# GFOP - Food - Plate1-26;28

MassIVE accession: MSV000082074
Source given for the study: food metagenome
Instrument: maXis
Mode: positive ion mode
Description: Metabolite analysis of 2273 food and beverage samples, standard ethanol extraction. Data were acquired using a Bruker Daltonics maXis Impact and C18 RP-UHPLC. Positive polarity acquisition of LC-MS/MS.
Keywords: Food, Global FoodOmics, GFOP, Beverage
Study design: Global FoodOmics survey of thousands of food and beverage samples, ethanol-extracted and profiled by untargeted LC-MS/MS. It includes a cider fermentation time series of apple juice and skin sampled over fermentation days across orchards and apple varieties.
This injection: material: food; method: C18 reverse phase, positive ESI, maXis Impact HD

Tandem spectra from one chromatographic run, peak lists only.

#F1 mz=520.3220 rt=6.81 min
strong (>30%): 184.0669
medium (5-30%): 520.3219 104.1035 185.0701 124.9954 502.3120
weak (<5%): 337.2621 86.0941 258.1006

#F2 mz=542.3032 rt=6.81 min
strong (>30%): 483.2317
medium (5-30%): 484.2349 104.1036 542.3033 146.9762 337.2617 502.3128
weak (<5%): 473.1798 485.2367 184.0658 86.0940 539.2941 337.1931 539.7950

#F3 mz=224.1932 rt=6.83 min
strong (>30%): 224.1923 168.1324
medium (5-30%): 81.0663 95.0460 81.0314 98.0576 109.0976 123.1131 105.0669 151.1045 109.0590 152.1039 126.0854 150.1226 169.1375 84.0405
weak (<5%): 154.1174

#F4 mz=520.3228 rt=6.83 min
strong (>30%): 184.0671
medium (5-30%): 520.3227 104.1037 185.0704 124.9955 502.3128
weak (<5%): 86.0941 337.2625 258.1011

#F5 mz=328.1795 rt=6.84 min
strong (>30%): 131.0446
medium (5-30%): 161.0543 103.0506 132.0479 167.1244
weak (<5%): 152.1012 135.0386

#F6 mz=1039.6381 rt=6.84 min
strong (>30%): 520.3224
medium (5-30%): 521.3260 184.0672 1039.6384 104.1036 522.3289
weak (<5%): 502.3131

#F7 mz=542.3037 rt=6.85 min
strong (>30%): 483.2319 104.1037 484.2361
medium (5-30%): 542.3035 146.9759 337.2638 502.3121 473.1821 184.0668
weak (<5%): 86.0938 337.1930 485.2390 338.2644

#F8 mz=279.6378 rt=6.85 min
strong (>30%): 184.0666 104.1029 216.9704
medium (5-30%): 198.9617 154.9364 136.9263 172.9463 180.9506 190.9549 228.9696 149.0063 112.9871 130.9974 139.0264 124.9970 162.9431 86.0933 133.0617 210.9613 185.0720 148.0328
weak (<5%): 163.0073

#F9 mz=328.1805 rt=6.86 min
strong (>30%): 131.0452
medium (5-30%): 161.0541 103.0514 132.0487
weak (<5%): 167.1255 152.1016

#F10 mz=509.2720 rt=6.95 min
strong (>30%): 337.2634
medium (5-30%): 338.2671 155.0055 98.9799 173.0140 263.2280 95.0826
weak (<5%): 247.0476 135.1132 161.1262 123.1116 184.0661 339.2676

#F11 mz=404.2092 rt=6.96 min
strong (>30%): 404.2090 137.0555 268.1628
medium (5-30%): 210.0838 269.1656 169.0832 280.1602 266.1439 224.0993 224.1343
weak (<5%): 386.1919 138.0584 373.0769 184.0707 317.1321 306.1420 270.1640

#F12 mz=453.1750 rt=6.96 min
strong (>30%): 193.0802 313.2646
medium (5-30%): 165.0858 194.0834 133.0599 314.2688 150.0635 282.2689 178.0950
weak (<5%): 151.0685 118.0367 393.1566 134.0643 105.0678 161.0555

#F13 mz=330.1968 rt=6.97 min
strong (>30%): 135.0399
medium (5-30%): 330.1958 136.0434 98.0568 149.0559
weak (<5%): 208.1633 131.0458 229.1162

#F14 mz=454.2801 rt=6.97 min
strong (>30%): 313.2646
medium (5-30%): 314.2680 282.2716 193.0797
weak (<5%): 155.0061 283.2741

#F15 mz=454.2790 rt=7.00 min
strong (>30%): 313.2642
medium (5-30%): 314.2683 282.2700
weak (<5%): 193.0793 283.2730 155.0050

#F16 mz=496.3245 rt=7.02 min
strong (>30%): 184.0675
medium (5-30%): 496.3245 104.1039 124.9957 185.0706 313.2639
weak (<5%): 478.3143 86.0941 258.1017

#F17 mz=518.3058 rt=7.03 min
strong (>30%): 459.2340 104.1039
medium (5-30%): 460.2367 518.3047 313.2634 146.9767 184.0677 478.3148
weak (<5%): 86.0945 314.2668 461.2393

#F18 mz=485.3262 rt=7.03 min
strong (>30%): 313.2638 485.3268 217.0924 241.0936 229.0926 203.0782 215.0783 243.1093 255.1070 259.1034 205.0938 216.0845 231.1090 202.0697 245.0865 228.0831 242.0999 240.0849 191.0800 230.0989 204.0838 247.1038

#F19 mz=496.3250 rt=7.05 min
strong (>30%): 184.0676
medium (5-30%): 104.1039 496.3246 124.9958 185.0707 313.2642
weak (<5%): 86.0943 478.3152

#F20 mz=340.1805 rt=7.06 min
strong (>30%): 131.0448 112.0722 179.1246 161.0546
medium (5-30%): 340.1793 164.1019 103.0513 138.0870 132.0481 178.1170 180.1278
weak (<5%): 84.0792 150.0863 135.0397

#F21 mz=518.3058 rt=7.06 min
strong (>30%): 459.2346 184.0678 104.1042
medium (5-30%): 460.2382 313.2657 146.9766 518.3062 478.3143 124.9971 86.0944
weak (<5%): 185.0703 461.2390 314.2645 337.2619

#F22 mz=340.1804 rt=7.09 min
strong (>30%): 131.0453 112.0728 179.1245
medium (5-30%): 161.0539 340.1788 103.0514 138.0871 164.1025 132.0479 180.1279 178.1158 135.0404 84.0791 151.0938
weak (<5%): 136.0706 150.0889 163.0694 162.0555 179.0853 227.0969 95.0450 130.0717

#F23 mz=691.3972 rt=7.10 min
strong (>30%): 357.1932 257.1431
medium (5-30%): 358.1955 275.1532 258.1467 184.0674 123.0372
weak (<5%): 276.1562 235.1617 359.1952 189.1581 354.1973

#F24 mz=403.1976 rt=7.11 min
strong (>30%): 401.2747
medium (5-30%): 403.1993 137.0554 133.0620 163.0695

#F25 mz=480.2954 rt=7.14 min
strong (>30%): 339.2795
medium (5-30%): 313.2656 340.2834 308.2879 155.0071 184.0684 337.2637 121.0980
weak (<5%): 119.0825 265.2474

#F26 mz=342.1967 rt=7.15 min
strong (>30%): 131.0459 135.0404
medium (5-30%): 161.0561 103.0490 112.0734 342.1949 181.1397 132.0510 164.1049 185.0898
weak (<5%): 86.0938 168.1339 105.0325 220.1631 113.0809 229.1255 163.0692 166.1164 136.0452 179.1284 340.1846

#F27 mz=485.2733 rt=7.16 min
strong (>30%): 313.2643
medium (5-30%): 314.2680 155.0065 98.9817 173.0151
weak (<5%): 239.2309

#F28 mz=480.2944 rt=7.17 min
strong (>30%): 313.2647 339.2791
medium (5-30%): 155.0060 340.2828 308.2846 239.2298 184.0679
weak (<5%): 98.9817 95.0823 109.0991 337.2645 140.0627 173.0140 265.2505 149.1267

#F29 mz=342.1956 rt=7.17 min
strong (>30%): 135.0403 342.1949 131.0454
medium (5-30%): 112.0722 229.1154 161.0559 199.1040 86.0952 220.1618 136.0389 103.0502 185.0927 132.0538
weak (<5%): 138.0874 215.1016 175.0692 105.0295 98.0922 340.1795 173.0539 149.0559 179.1249

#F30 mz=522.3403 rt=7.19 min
strong (>30%): 184.0677
medium (5-30%): 522.3408 104.1040 185.0710 124.9964
weak (<5%): 504.3309 86.0945 339.2795 258.1023

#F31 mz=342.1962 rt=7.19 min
strong (>30%): 135.0398 342.1960
medium (5-30%): 229.1152 131.0452 112.0723 161.0550 136.0429 138.0874 220.1636 199.1058 157.0606
weak (<5%): 159.0382 86.0949 98.0954 149.0556

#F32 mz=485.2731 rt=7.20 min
strong (>30%): 313.2645
medium (5-30%): 314.2683 155.0054 98.9815
weak (<5%): 315.2766 173.0118 184.0692

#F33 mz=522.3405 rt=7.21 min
strong (>30%): 184.0677
medium (5-30%): 104.1040 522.3405 124.9954 185.0712
weak (<5%): 504.3314 86.0943 339.2791

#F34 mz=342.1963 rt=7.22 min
strong (>30%): 135.0397 342.1977
medium (5-30%): 131.0453 112.0727 229.1161 136.0431 161.0548 138.0871 86.0940 220.1630
weak (<5%): 199.1046 157.0602

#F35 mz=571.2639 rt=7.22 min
strong (>30%): 486.1778 487.1804 373.0964 338.1293
medium (5-30%): 201.0486 310.1353 192.0963 458.1831 112.0726 336.1508 401.0893 166.0814 225.0473 255.0563 459.1841 251.0629 345.1013 339.1318 374.1010 311.1375 488.1825 402.0941

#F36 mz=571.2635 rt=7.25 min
strong (>30%): 166.0816 251.1678 486.1765
medium (5-30%): 135.0397 487.1805 112.0728 252.1718 458.1819 331.0872 373.0963 201.0487 571.2651 338.1304 310.1342 286.1364 167.0830 192.0963 401.0924 345.1000
weak (<5%): 459.1864 444.1651 336.1508

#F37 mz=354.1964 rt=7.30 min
strong (>30%): 135.0405
medium (5-30%): 354.1959 131.0448 161.0566 98.0567 173.0567 126.0878 165.1119 133.0960 103.0531
weak (<5%): 152.1033 136.0435 133.0604

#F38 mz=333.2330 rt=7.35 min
strong (>30%): 145.0602 177.0861 137.0558
medium (5-30%): 162.0612 117.0660 149.0538 146.0650 178.0908 115.0506 175.0693
weak (<5%): 143.0452 189.0860 163.0694

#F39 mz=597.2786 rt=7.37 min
strong (>30%): 227.0640 312.1508 286.1348 201.0488 192.0971
medium (5-30%): 199.0691 112.0720 595.2570 169.0616 287.1386 512.1932 260.1200 228.0685 313.1534 310.1361 517.3607 164.1031 159.0383 513.1843 175.0342 597.2766 141.0654

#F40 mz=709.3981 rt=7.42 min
strong (>30%): 366.1930
medium (5-30%): 367.1962 184.0672 365.1185
weak (<5%): 707.3467 368.1970

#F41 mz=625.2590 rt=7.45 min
strong (>30%): 622.0113
medium (5-30%): 623.0137 539.9910
weak (<5%): 477.9735 558.0027 184.0663 257.1432

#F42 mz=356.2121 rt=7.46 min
strong (>30%): 135.0403
medium (5-30%): 131.0454 161.0554 103.0511 136.0451
weak (<5%): 145.0605 356.2112 117.0660 173.0553 187.0684 123.0424 135.1117 175.0676

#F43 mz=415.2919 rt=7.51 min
strong (>30%): 415.2910 151.0712
medium (5-30%): 177.0865 152.0748
weak (<5%): 191.1035 276.1957 357.1912 178.0915 275.1877 184.0669 192.1039 146.0667 136.0487 189.0837

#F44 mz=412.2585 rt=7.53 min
strong (>30%): 151.0711 177.0854
medium (5-30%): 191.0993 152.0774 275.1879 178.0887 146.0671 191.0669

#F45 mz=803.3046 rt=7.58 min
strong (>30%): 291.1145 413.1451 313.0960
medium (5-30%): 83.0474 292.1182 414.1495 314.1011
weak (<5%): 184.0671 331.1069 293.1200

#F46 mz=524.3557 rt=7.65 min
strong (>30%): 184.0680
medium (5-30%): 524.3572 104.1042 185.0699 124.9967
weak (<5%): 341.2934 506.3450

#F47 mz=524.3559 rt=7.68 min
strong (>30%): 184.0684
medium (5-30%): 524.3522 104.1043 124.9951
weak (<5%): 185.0710 341.2953 522.5880 105.1090 506.3450 337.2595

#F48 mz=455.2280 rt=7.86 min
strong (>30%): 355.1792 255.1290 233.1479
medium (5-30%): 215.1370 356.1793 187.1413 455.2281 131.0794 173.1277 145.0947 203.1362 163.1427 256.1321 191.1405 117.0660 159.0774 105.0672 355.1314 197.1280 171.1125 153.0913 133.0962

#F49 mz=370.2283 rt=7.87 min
strong (>30%): 135.0396 370.2270
medium (5-30%): 98.0934 161.0551 136.0457 86.0953 131.0450 248.1929 112.0736 138.0876 159.0402
weak (<5%): 166.1153 145.0620 145.0208

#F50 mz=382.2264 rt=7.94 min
strong (>30%): 382.2274 135.0402
medium (5-30%): 131.0448 136.0457 161.0555 283.1586 84.0789 175.0706
weak (<5%): 98.0606 157.0618 311.1497 103.0513 132.0509 187.0697 126.0860 354.2344 312.1591

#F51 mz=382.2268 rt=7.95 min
strong (>30%): 135.0402 382.2269
medium (5-30%): 131.0443 161.0551 136.0399 187.0694 283.1623 98.0586 145.0613 126.0862
weak (<5%): 72.0814

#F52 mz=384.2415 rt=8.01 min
strong (>30%): 135.0401 384.2463
medium (5-30%): 161.0570 131.0450 136.0445 283.1572 149.0563 175.0692 145.0612
weak (<5%): 163.0672 201.0854 188.0728

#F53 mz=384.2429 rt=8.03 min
strong (>30%): 135.0402
medium (5-30%): 384.2443 131.0445 161.0553 136.0442 283.1606
weak (<5%): 103.0517 149.0555 187.0704 175.0703 123.0410 173.0549 157.0615 145.0590

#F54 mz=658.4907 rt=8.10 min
strong (>30%): 133.0813 459.2706
medium (5-30%): 177.1071 89.0582 460.2675 658.4880 519.4068 415.2469 327.1933

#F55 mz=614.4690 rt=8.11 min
strong (>30%): 133.0817 415.2410 177.1059
medium (5-30%): 89.0588 178.1085 614.4727 134.0851 221.1333 416.2413 327.1878 239.1464 89.0339 265.1553
weak (<5%): 283.1703 365.0997 179.1304

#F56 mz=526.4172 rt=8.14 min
strong (>30%): 133.0816 327.1912 89.0577 177.1073
medium (5-30%): 328.1958 523.5884 283.1659 365.0915 195.1206

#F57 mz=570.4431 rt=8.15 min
strong (>30%): 133.0818 89.0583 371.2183 177.1062
medium (5-30%): 283.1629 327.1962 372.2210 221.1312 570.4443

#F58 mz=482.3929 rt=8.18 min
strong (>30%): 283.1668 133.0823 89.0581 177.1073
medium (5-30%): 337.1990 480.5437 365.0989

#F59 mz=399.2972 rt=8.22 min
strong (>30%): 399.2995
medium (5-30%): 175.0099 231.0702 311.2855

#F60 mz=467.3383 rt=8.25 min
strong (>30%): 467.3364
weak (<5%): 184.0676

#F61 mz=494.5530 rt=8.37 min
strong (>30%): 494.5543
medium (5-30%): 184.0690 491.2999
weak (<5%): 215.1366 307.1116

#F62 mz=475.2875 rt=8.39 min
strong (>30%): 251.0408 363.1630 307.1015
medium (5-30%): 364.1641 308.0982 473.2859 252.0467 419.2289 203.1726 191.1663

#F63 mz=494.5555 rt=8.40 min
strong (>30%): 494.5542
medium (5-30%): 363.1628 307.0990
weak (<5%): 184.0672 251.0398 491.2825 364.1692 420.2271 419.2174 270.3067 492.2945 365.0984
